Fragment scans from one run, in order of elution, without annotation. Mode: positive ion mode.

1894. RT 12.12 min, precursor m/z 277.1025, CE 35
259.068[100]

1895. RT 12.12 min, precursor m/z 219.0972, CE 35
147.955[48]  173.022[5]  183.995[10]  201.027[100]

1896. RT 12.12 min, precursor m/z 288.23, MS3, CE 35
140.049[3]  156.040[9]  157.013[9]  158.004[7]  175.049[44]  228.186[9]  229.242[17]  253.170[15]  254.165[4]  270.266[34]  271.202[100]

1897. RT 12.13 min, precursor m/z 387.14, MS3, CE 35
147.949[22]  212.064[20]  240.080[24]  312.020[14]  351.336[17]  352.162[41]  369.016[76]  370.139[100]

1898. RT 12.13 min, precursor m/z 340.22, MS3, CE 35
264.236[14]  281.147[3]  305.156[18]  306.242[33]  322.170[28]  323.157[100]

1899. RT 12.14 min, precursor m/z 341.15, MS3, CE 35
195.184[5]  264.143[7]  282.227[12]  299.125[7]  306.166[4]  323.230[28]  324.246[100]

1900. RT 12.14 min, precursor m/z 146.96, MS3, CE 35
129.899[100]

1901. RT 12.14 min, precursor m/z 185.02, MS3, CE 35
69.924[3]  157.029[100]  167.073[5]

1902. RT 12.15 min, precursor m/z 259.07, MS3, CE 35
213.085[7]  223.038[4]  241.100[100]

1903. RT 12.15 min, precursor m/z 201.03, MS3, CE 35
89.928[14]  154.948[29]  172.962[30]  183.017[49]  184.037[100]

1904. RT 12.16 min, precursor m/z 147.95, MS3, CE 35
101.954[15]  129.967[100]

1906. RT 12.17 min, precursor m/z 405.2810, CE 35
288.239[100]

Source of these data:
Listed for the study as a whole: food metagenome, blank sample
Instrument: LTQ-FT (Thermo Fisher Scientific)
Run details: organism: food metagenome; food: Natto
Project: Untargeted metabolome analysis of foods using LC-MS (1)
